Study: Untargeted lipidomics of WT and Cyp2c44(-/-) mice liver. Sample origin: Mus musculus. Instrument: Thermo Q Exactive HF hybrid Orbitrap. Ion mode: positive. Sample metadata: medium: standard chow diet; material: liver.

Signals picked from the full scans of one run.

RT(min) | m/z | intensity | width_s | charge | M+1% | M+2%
5.41 | 348.2890 | 8.9e5 | 5 | - | - | -
5.43 | 1050.7474 | 3.9e6 | 5 | 1 | 65 | -
5.43 | 644.4095 | 3.7e6 | 4 | 1 | 34 | -
5.43 | 676.4186 | 1.9e6 | 10 | 1 | 37 | -
5.43 | 991.5998 | 9.9e5 | 5 | - | - | -
5.45 | 544.3360 | 8.7e6 | 5 | 1 | 34 | -
5.45 | 303.2317 | 7.3e6 | 5 | 1 | 22 | -
5.45 | 560.3114 | 3.3e6 | 4 | 1 | 32 | -
5.45 | 285.2211 | 3.2e6 | 7 | 1 | 18 | -
5.45 | 638.4032 | 2.2e6 | 8 | 1 | 30 | -
5.45 | 1115.7247 | 2.0e6 | 5 | 1 | 65 | -
5.45 | 510.3563 | 1.9e6 | 5 | 1 | 23 | -
5.45 | 522.5737 | 1.9e6 | 7 | - | - | -
5.45 | 1017.6885 | 1.6e6 | 6 | 1 | 58 | -
5.45 | 468.3879 | 1.2e6 | 4 | - | - | -
5.47 | 530.3233 | 1.9e6 | 5 | - | - | -
5.47 | 1059.6628 | 1.3e6 | 4 | - | - | -
5.47 | 924.4727 | 1.2e6 | 17 | 1 | 57 | -
5.48 | 626.3674 | 5.8e6 | 5 | 1 | 35 | -
5.48 | 344.2583 | 1.4e6 | 4 | - | - | -
5.50 | 324.2897 | 5.2e6 | 4 | 1 | 20 | -
5.50 | 576.3299 | 1.7e6 | 6 | 1 | 32 | -
5.50 | 505.4467 | 1.4e6 | 4 | - | - | -
5.50 | 424.3632 | 1.3e6 | 4 | - | - | -
5.50 | 422.2897 | 1.1e6 | 4 | - | - | -
5.50 | 363.3257 | 9.8e5 | 5 | - | - | -
5.50 | 640.3830 | 9.2e5 | 6 | - | - | -
5.51 | 632.3931 | 3.8e6 | 5 | 1 | 37 | 11
5.51 | 694.4301 | 2.7e6 | 6 | 1 | 40 | -
5.51 | 652.4192 | 1.8e6 | 9 | 1 | 39 | -
5.51 | 566.3454 | 1.4e6 | 6 | - | - | -
5.51 | 327.2896 | 1.1e6 | 5 | - | - | -
5.53 | 440.3729 | 4.9e6 | 5 | 1 | 30 | -
5.53 | 352.3203 | 1.2e6 | 4 | - | - | -
5.53 | 730.4292 | 1.1e6 | 8 | 1 | 41 | -
5.53 | 770.4622 | 9.8e5 | 7 | - | - | -
5.53 | 320.2069 | 9.5e5 | 59 | - | - | -
5.53 | 758.4619 | 9.0e5 | 8 | - | - | -
5.53 | 486.3449 | 8.9e5 | 5 | - | - | -
5.55 | 552.3287 | 2.3e6 | 9 | 1 | 34 | -
5.55 | 598.3866 | 1.4e6 | 4 | - | - | -
5.55 | 409.3309 | 1.3e6 | 7 | - | - | -
5.55 | 933.5960 | 1.0e6 | 6 | 1 | 45 | -
5.57 | 620.3930 | 6.3e6 | 7 | 1 | 36 | -
5.57 | 502.2895 | 2.4e6 | 7 | 1 | 22 | -
5.57 | 339.2893 | 1.8e6 | 8 | - | - | -
5.57 | 508.3396 | 1.4e6 | 5 | - | - | -
5.57 | 420.3103 | 1.1e6 | 4 | - | - | -
5.57 | 395.3520 | 1.1e6 | 12 | - | - | -
5.57 | 462.2965 | 9.1e5 | 4 | - | - | -
5.59 | 540.3655 | 8.4e6 | 5 | 1 | 31 | 7
5.59 | 394.3676 | 5.9e6 | 5 | 1 | 25 | -
5.59 | 506.3234 | 1.7e6 | 4 | - | - | -
5.59 | 486.3784 | 9.3e5 | 22 | - | - | -
5.60 | 336.3108 | 1.2e6 | 4 | - | - | -
5.62 | 480.3413 | 7.9e6 | 5 | 1 | 27 | -
5.62 | 608.3925 | 7.6e6 | 5 | 1 | 32 | -
5.62 | 564.3297 | 6.9e6 | 6 | 1 | 30 | -
5.62 | 411.3468 | 5.4e6 | 5 | 1 | 26 | -
5.62 | 847.4836 | 3.4e6 | 6 | 1 | 51 | 19
5.62 | 428.3732 | 3.0e6 | 14 | 1 | 32 | -
5.62 | 610.3728 | 2.9e6 | 5 | - | - | -
5.62 | 424.2443 | 2.6e6 | 5 | 2 | 44 | -
5.64 | 606.3763 | 5.2e6 | 5 | 1 | 31 | -
5.64 | 436.3416 | 2.3e6 | 4 | - | - | -
5.64 | 652.3828 | 1.9e6 | 5 | - | - | -
5.64 | 433.3295 | 1.2e6 | 7 | - | - | -
5.64 | 453.3936 | 1.2e6 | 5 | - | - | -
5.64 | 316.2848 | 9.9e5 | 7 | - | - | -
5.64 | 306.3003 | 9.5e5 | 25 | - | - | -
5.66 | 666.3991 | 3.8e6 | 7 | 1 | 38 | -
5.66 | 624.3879 | 2.8e6 | 9 | 1 | 32 | -
5.66 | 323.2947 | 1.5e6 | 9 | - | - | -
5.66 | 542.4407 | 1.0e6 | 48 | 1 | 34 | -
5.66 | 422.2898 | 1.0e6 | 6 | - | - | -
5.66 | 340.3210 | 8.8e5 | 4 | - | - | -
5.68 | 362.2173 | 2.4e6 | 59 | 1 | 19 | -
5.68 | 638.4031 | 2.0e6 | 5 | - | - | -
5.68 | 734.4615 | 1.4e6 | 7 | 1 | 34 | -
5.68 | 311.2582 | 1.2e6 | 16 | - | - | -
5.68 | 466.3886 | 9.5e5 | 5 | - | - | -
5.68 | 570.4575 | 8.6e5 | 8 | 1 | 42 | -
5.70 | 622.4090 | 8.7e6 | 6 | 1 | 35 | 7
5.70 | 636.3878 | 4.9e6 | 7 | 1 | 38 | -
5.70 | 637.3065 | 4.3e6 | 5 | - | - | -
5.70 | 638.4402 | 1.8e6 | 4 | - | - | -
5.71 | 578.3455 | 2.4e6 | 7 | 1 | 32 | -
5.71 | 480.4168 | 9.1e5 | 4 | - | - | -
5.73 | 660.4239 | 5.3e6 | 5 | 1 | 40 | -
5.73 | 644.3906 | 3.3e6 | 5 | - | - | -
5.73 | 548.3109 | 2.5e6 | 5 | - | - | -
5.73 | 642.3761 | 2.1e6 | 4 | - | - | -
5.73 | 658.3722 | 1.9e6 | 3 | - | - | -
5.73 | 704.4514 | 1.6e6 | 6 | 1 | 45 | -
5.73 | 526.4304 | 1.3e6 | 8 | - | - | -
5.74 | 520.3161 | 9.8e6 | 4 | - | - | -
5.74 | 518.3214 | 7.5e6 | 4 | - | - | -
5.74 | 688.4174 | 6.0e6 | 4 | 1 | 36 | -
5.74 | 508.4471 | 4.0e6 | 5 | 1 | 34 | -
5.74 | 420.3322 | 3.7e6 | 4 | 1 | 26 | -
5.74 | 570.3536 | 3.7e6 | 4 | - | - | -
5.74 | 580.3256 | 3.7e6 | 8 | 1 | 31 | -
5.74 | 544.3371 | 3.6e6 | 4 | 1 | 31 | -
5.74 | 356.3526 | 3.3e6 | 5 | - | - | -
5.74 | 682.4054 | 3.2e6 | 4 | - | - | -
5.74 | 666.4356 | 3.1e6 | 5 | - | - | -
5.74 | 892.5336 | 2.4e6 | 5 | 1 | 46 | -
5.74 | 648.3887 | 2.3e6 | 8 | 1 | 35 | -
5.74 | 616.3615 | 2.1e6 | 10 | 1 | 35 | -
5.74 | 203.2235 | 1.8e6 | 7 | - | - | -
5.74 | 744.4454 | 1.8e6 | 4 | - | - | -
5.74 | 502.2901 | 1.6e6 | 3 | - | - | -
5.74 | 670.3708 | 1.5e6 | 4 | - | - | -
5.74 | 634.4089 | 1.4e6 | 6 | 1 | 38 | -
5.74 | 490.3895 | 1.3e6 | 4 | - | - | -
5.74 | 722.4627 | 1.3e6 | 8 | - | - | -
5.74 | 894.5471 | 1.3e6 | 5 | - | - | -
5.74 | 908.5279 | 1.2e6 | 4 | - | - | -
5.74 | 688.3825 | 1.2e6 | 3 | - | - | -
5.74 | 353.1574 | 1.2e6 | 5 | - | - | -
5.74 | 341.1576 | 1.2e6 | 5 | - | - | -
5.74 | 522.3186 | 1.1e6 | 4 | - | - | -
5.74 | 477.3558 | 9.5e5 | 5 | - | - | -
5.74 | 339.1418 | 9.3e5 | 4 | - | - | -
5.74 | 455.2253 | 9.3e5 | 5 | - | - | -
5.74 | 399.1997 | 9.0e5 | 4 | - | - | -
5.76 | 680.3914 | 9.5e6 | 4 | - | - | -
5.76 | 636.4064 | 7.8e6 | 5 | 1 | 38 | -
5.76 | 566.3463 | 2.4e6 | 5 | 1 | 31 | -
5.76 | 704.4882 | 2.3e6 | 4 | 1 | 52 | -
5.76 | 606.3976 | 2.3e6 | 4 | - | - | -
5.76 | 682.4317 | 2.1e6 | 4 | - | - | -
5.76 | 662.4036 | 1.7e6 | 8 | 1 | 35 | -
5.76 | 704.4142 | 1.7e6 | 5 | - | - | -
5.76 | 468.4047 | 1.5e6 | 6 | - | - | -
5.76 | 320.2587 | 1.4e6 | 5 | - | - | -
5.76 | 676.4195 | 1.4e6 | 6 | - | - | -
5.76 | 694.4049 | 1.3e6 | 4 | - | - | -
5.76 | 732.4464 | 1.2e6 | 5 | - | - | -
5.76 | 397.1837 | 1.1e6 | 5 | - | - | -
5.77 | 506.3246 | 6.0e6 | 4 | 1 | 28 | -
5.77 | 574.4046 | 5.4e6 | 4 | 1 | 38 | -
5.77 | 648.4229 | 2.5e6 | 9 | 1 | 39 | -
5.77 | 476.3951 | 1.7e6 | 4 | - | - | -
5.77 | 437.3623 | 1.6e6 | 15 | - | - | -
5.77 | 328.2847 | 1.2e6 | 7 | - | - | -
5.77 | 528.4258 | 1.1e6 | 48 | 1 | 35 | -
5.79 | 420.3834 | 2.9e6 | 4 | 1 | 27 | -
5.79 | 336.2018 | 1.6e6 | 58 | - | - | -
5.79 | 315.2534 | 1.4e6 | 4 | - | - | -
5.79 | 654.4359 | 1.1e6 | 4 | - | - | -
5.79 | 332.2799 | 1.1e6 | 4 | - | - | -
5.79 | 692.4153 | 1.0e6 | 6 | - | - | -
5.81 | 438.2979 | 6.2e6 | 5 | 1 | 26 | -
5.81 | 468.3084 | 3.5e6 | 7 | 1 | 24 | -
5.81 | 544.3842 | 1.0e6 | 4 | - | - | -
5.82 | 482.4205 | 2.3e6 | 6 | 1 | 32 | -
5.82 | 341.3051 | 1.6e6 | 6 | - | - | -
5.82 | 563.2661 | 1.3e6 | 5 | - | - | -
5.82 | 412.3784 | 9.7e5 | 11 | - | - | -
5.82 | 397.3674 | 9.1e5 | 4 | - | - | -
5.84 | 604.3617 | 3.4e6 | 5 | 1 | 33 | -
5.86 | 814.5251 | 2.6e6 | 6 | 1 | 50 | -
5.86 | 313.2739 | 2.3e6 | 12 | - | - | -
5.86 | 684.4234 | 1.6e6 | 6 | 1 | 40 | -
5.86 | 664.4197 | 1.3e6 | 8 | - | - | -
5.86 | 409.3677 | 1.3e6 | 10 | - | - | -
5.86 | 606.3416 | 1.2e6 | 7 | - | - | -
5.86 | 322.1862 | 9.2e5 | 59 | - | - | -
5.88 | 636.4267 | 7.2e6 | 6 | 1 | 33 | 7
5.88 | 442.3889 | 3.1e6 | 8 | 1 | 31 | -
5.88 | 356.3525 | 2.4e6 | 6 | - | - | -
5.88 | 339.3260 | 2.4e6 | 6 | - | - | -
5.88 | 425.3627 | 1.5e6 | 8 | - | - | -
5.88 | 330.3004 | 1.4e6 | 17 | - | - | -
5.89 | 682.4068 | 9.5e6 | 4 | 1 | 37 | -
5.89 | 658.4082 | 4.5e6 | 4 | - | - | -
5.89 | 346.2777 | 2.8e6 | 4 | - | - | -
5.89 | 518.3211 | 2.6e6 | 4 | - | - | -
5.89 | 452.4213 | 2.5e6 | 5 | - | - | -
5.89 | 312.3628 | 2.4e6 | 5 | - | - | -
5.89 | 616.3618 | 2.3e6 | 4 | - | - | -
5.89 | 512.4306 | 2.1e6 | 19 | 1 | 35 | -
5.89 | 476.3163 | 2.1e6 | 4 | - | - | -
5.89 | 694.4646 | 1.2e6 | 7 | - | - | -
5.89 | 716.4507 | 1.2e6 | 9 | 1 | 42 | -
5.89 | 806.5570 | 9.2e5 | 4 | - | - | -
5.89 | 836.5057 | 8.8e5 | 4 | - | - | -
5.91 | 461.3605 | 6.0e6 | 4 | 1 | 31 | -
5.91 | 536.3711 | 5.9e6 | 6 | 1 | 30 | -
5.91 | 748.4780 | 5.9e6 | 7 | 1 | 46 | 14
5.91 | 770.4603 | 5.1e6 | 5 | 1 | 44 | -
5.91 | 558.3537 | 4.9e6 | 4 | - | - | -
5.91 | 440.3139 | 4.4e6 | 5 | 1 | 26 | -
5.91 | 439.3783 | 3.9e6 | 8 | 1 | 24 | -
5.91 | 556.3987 | 2.3e6 | 5 | - | - | -
5.91 | 491.3710 | 2.3e6 | 6 | 1 | 29 | -
5.91 | 716.3998 | 2.1e6 | 9 | 1 | 34 | -
5.91 | 486.4149 | 1.8e6 | 17 | - | - | -
5.91 | 892.5335 | 1.8e6 | 4 | 1 | 52 | -
